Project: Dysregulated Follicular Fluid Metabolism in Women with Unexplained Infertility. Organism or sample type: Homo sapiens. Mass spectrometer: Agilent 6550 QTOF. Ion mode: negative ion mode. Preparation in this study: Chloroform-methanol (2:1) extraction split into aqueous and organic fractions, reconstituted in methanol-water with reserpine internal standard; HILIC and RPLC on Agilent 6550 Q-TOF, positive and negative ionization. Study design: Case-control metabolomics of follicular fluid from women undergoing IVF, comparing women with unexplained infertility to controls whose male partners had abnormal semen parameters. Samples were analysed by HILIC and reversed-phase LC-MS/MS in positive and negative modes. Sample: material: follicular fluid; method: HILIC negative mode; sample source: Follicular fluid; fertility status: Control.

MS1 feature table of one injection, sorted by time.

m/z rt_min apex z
160.8977 21.78 5.0e2 -
316.8721 21.78 4.7e2 -
148.8973 21.78 3.9e2 -
261.8441 21.78 3.6e2 -
240.9068 21.78 2.7e2 -
230.8450 21.80 9.4e2 -
178.9510 21.80 7.0e2 -
294.8350 21.80 5.9e2 -
104.9100 21.80 4.4e2 -
420.6025 21.80 3.4e2 -
306.7576 21.80 3.1e2 -
247.8475 21.81 4.3e2 -
175.9564 21.81 3.9e2 -
129.8661 21.81 3.4e2 -
272.8404 21.83 5.7e2 -
172.8903 21.83 4.1e2 -
343.9939 21.83 3.3e2 -
194.9452 21.85 6.4e2 -
184.9488 21.85 5.7e2 -
253.8262 21.85 4.4e2 -
317.8277 21.85 4.2e2 -
248.9073 21.85 3.8e2 -
217.8578 21.86 6.3e2 -
151.9165 21.86 5.1e2 -
240.8756 21.86 4.9e2 -
196.9434 21.86 3.6e2 -
159.9784 21.86 3.2e2 -
147.0286 21.88 8.7e2 -
162.0190 21.88 6.4e2 -
160.9004 21.88 5.1e2 -
128.8768 21.88 3.8e2 -
175.9599 21.88 3.5e2 -
232.8392 21.90 6.1e2 -
238.8782 21.90 4.3e2 -
256.8194 21.91 6.1e2 -
168.9492 21.91 3.8e2 -
182.9530 21.91 3.5e2 -
153.9135 21.91 3.5e2 -
265.8469 21.93 6.5e2 -
130.8880 21.93 5.9e2 -
234.8310 21.93 5.7e2 -
317.0986 21.93 5.4e2 -
313.8752 21.93 4.8e2 -
306.7576 21.93 4.0e2 -
416.6076 21.97 6.4e2 -
100.9127 21.97 6.0e2 -
154.9740 21.97 5.9e2 -
160.9771 21.97 4.0e2 -
135.9008 21.98 9.3e2 -
198.8903 21.98 8.9e2 -
279.8568 21.98 7.2e2 -
136.9320 21.98 5.1e2 -
241.8908 21.98 3.5e2 -
226.9277 22.00 4.3e2 -
296.8304 22.00 3.9e2 -
206.9705 22.02 5.6e2 -
151.9201 22.02 5.0e2 -
178.8635 22.02 3.4e2 -
190.8929 22.03 5.4e2 -
114.9378 22.03 4.5e2 -
129.0188 22.03 3.9e2 -
261.8144 22.03 3.5e2 -
278.9201 22.05 5.6e2 -
190.8626 22.05 4.7e2 -
110.9090 22.05 4.3e2 -
268.8711 22.05 4.0e2 -
308.8224 22.05 3.7e2 -
232.9272 22.05 3.1e2 -
152.9781 22.07 8.3e2 -
554.1223 22.07 5.7e2 -
128.8868 22.07 5.2e2 -
137.8984 22.07 4.7e2 -
247.8513 22.07 4.3e2 -
216.9247 22.08 9.6e2 -
180.8628 22.08 5.3e2 -
325.8604 22.08 3.4e2 -
154.9710 22.10 5.6e2 -
150.9818 22.10 4.3e2 -
164.9560 22.12 9.6e2 -
158.8932 22.12 6.1e2 -
217.8642 22.12 5.0e2 -
276.8240 22.15 5.1e2 -
258.8148 22.15 3.8e2 -
203.0829 22.15 3.4e2 -
180.9700 22.17 9.8e2 -
152.9753 22.17 9.2e2 -
183.9131 22.17 9.0e2 -
232.8348 22.17 6.9e2 -
313.8795 22.17 5.2e2 -
220.8079 22.17 5.2e2 -
172.8904 22.17 4.7e2 -
318.8519 22.17 4.4e2 -
294.8827 22.17 4.1e2 -
336.9055 22.17 4.0e2 -
274.8259 22.18 6.0e2 -
180.8992 22.18 5.6e2 -
417.6403 22.18 4.7e2 -
206.9399 22.18 4.5e2 -
256.7758 22.18 3.7e2 -
264.8479 22.18 3.7e2 -
190.8568 22.20 6.1e2 -
181.8379 22.20 5.1e2 -
315.8314 22.20 4.0e2 -
292.8334 22.20 3.4e2 -
128.8930 22.20 3.0e2 -
418.6041 22.22 5.8e2 -
554.1228 22.22 5.4e2 -
100.9112 22.22 5.2e2 -
183.8849 22.22 5.0e2 -
163.0017 22.22 4.2e2 -
101.9258 22.22 3.4e2 -
156.9544 22.22 3.2e2 -
268.8648 22.22 2.6e2 -
104.9202 22.23 5.6e2 -
225.8972 22.23 5.0e2 -
126.8805 22.23 4.8e2 -
104.9101 22.23 4.4e2 -
196.9438 22.23 4.4e2 -
206.9356 22.23 3.5e2 -
409.6549 22.25 8.6e2 -
222.8437 22.25 8.4e2 -
143.8662 22.25 7.0e2 -
161.9261 22.25 6.4e2 -
244.9580 22.25 4.9e2 -
414.6107 22.25 3.8e2 -
161.9457 22.28 7.2e2 -
184.9483 22.28 6.1e2 -
238.8786 22.28 5.5e2 -
206.9686 22.28 4.5e2 -
261.8126 22.28 4.3e2 -
290.8220 22.28 3.6e2 -
230.8433 22.30 7.9e2 -
176.9578 22.30 4.6e2 -
310.8171 22.30 4.1e2 -
248.9075 22.30 4.0e2 -
114.9365 22.30 3.7e2 -
263.8391 22.32 7.5e2 -
150.9483 22.32 4.6e2 -
180.9212 22.32 4.2e2 -
203.8437 22.32 4.0e2 -
294.8847 22.32 3.9e2 -
320.8478 22.32 3.6e2 -
138.9154 22.35 6.9e2 -
217.8498 22.35 5.1e2 -
114.9872 22.35 4.8e2 -
298.9781 22.35 4.7e2 -
101.9397 22.35 3.4e2 -
258.8177 22.37 3.8e2 -
158.9252 22.39 6.7e2 -
200.9186 22.39 4.9e2 -
208.9959 22.39 4.6e2 -
127.0028 22.39 4.4e2 -
254.9884 22.39 3.8e2 -
228.9580 22.39 3.8e2 -
170.9457 22.39 3.7e2 -
226.9244 22.39 3.6e2 -
267.8504 22.39 3.5e2 -
300.7928 22.39 3.3e2 -
265.8397 22.40 8.1e2 -
170.8718 22.40 7.1e2 -
310.8791 22.40 5.8e2 -
304.9132 22.40 4.7e2 -
315.8366 22.40 4.6e2 -
176.9600 22.40 4.1e2 -
170.9878 22.42 5.1e2 -
317.8311 22.42 4.9e2 -
121.0289 22.42 4.1e2 -
256.7757 22.42 3.5e2 -
161.9240 22.44 4.9e2 -
123.9008 22.44 4.5e2 -
264.8324 22.44 3.6e2 -
129.0200 22.44 2.8e2 -
136.9126 22.45 7.1e2 -
180.8619 22.45 7.1e2 -
244.9612 22.45 4.4e2 -
268.8717 22.45 3.9e2 -
274.8255 22.47 6.3e2 -
230.9547 22.47 6.1e2 -
165.8368 22.47 3.8e2 -
220.8479 22.49 7.7e2 -
135.8976 22.49 7.0e2 -
143.8642 22.49 5.3e2 -
259.0223 22.49 5.3e2 -
291.8825 22.49 3.6e2 -
320.8482 22.49 3.2e2 -
165.9032 22.50 6.6e2 -
279.8555 22.50 5.7e2 -
160.9766 22.50 4.9e2 -
634.0885 22.50 4.5e2 -
101.9242 22.50 3.6e2 -
306.7546 22.50 3.1e2 -
100.9117 22.52 4.9e2 -
261.8130 22.52 4.8e2 -
313.8786 22.52 3.5e2 -
104.9089 22.56 4.7e2 -
315.8317 22.56 4.4e2 -
258.8167 22.56 4.3e2 -
148.8989 22.56 3.9e2 -
216.8978 22.57 6.9e2 -
176.9603 22.57 6.1e2 -
204.8886 22.57 5.4e2 -
151.9197 22.57 4.7e2 -
181.8360 22.57 4.1e2 -
292.8365 22.57 3.7e2 -
256.9530 22.57 3.2e2 -
225.8289 22.57 2.6e2 -
234.8351 22.59 4.6e2 -
172.8885 22.61 6.4e2 -
152.9743 22.61 6.1e2 -
154.9773 22.61 5.1e2 -
176.9087 22.61 3.9e2 -
234.8292 22.61 3.6e2 -
320.8511 22.61 3.5e2 -
198.9136 22.62 9.2e2 -
190.8912 22.62 7.3e2 -
160.9023 22.62 4.5e2 -
218.8077 22.62 3.9e2 -
110.9094 22.62 3.9e2 -
163.9418 22.62 3.5e2 -
216.9672 22.62 3.3e2 -
336.9071 22.62 3.1e2 -
281.8518 22.64 7.1e2 -
180.8996 22.64 5.0e2 -
210.9504 22.66 5.6e2 -
114.9382 22.69 3.4e2 -
130.0506 22.69 2.9e2 -
178.9508 22.71 8.2e2 -
250.8583 22.71 6.7e2 -
215.8650 22.71 6.7e2 -
230.8774 22.71 4.4e2 -
123.0066 22.71 2.9e2 -
164.9558 22.72 7.1e2 -
217.8513 22.72 6.2e2 -
202.9173 22.72 4.3e2 -
248.9045 22.72 3.8e2 -
137.8989 22.72 3.6e2 -
262.9225 22.72 2.8e2 -
294.8350 22.76 5.0e2 -
165.8359 22.79 5.4e2 -
182.9551 22.79 4.3e2 -
111.0074 22.79 2.8e2 -
200.8833 22.81 4.0e2 -
275.8801 22.81 3.8e2 -
102.9100 22.83 4.6e2 -
254.9878 22.83 3.5e2 -
308.8204 22.83 3.4e2 -
261.8083 22.84 4.0e2 -
316.8763 22.86 5.0e2 -
176.0426 22.86 3.4e2 -
296.8800 22.86 3.3e2 -
114.9352 22.86 3.1e2 -
276.9203 22.88 3.3e2 -
322.8465 22.88 2.7e2 -
208.9156 22.89 7.8e2 -
216.8965 22.89 6.4e2 -
159.9799 22.89 2.6e2 -
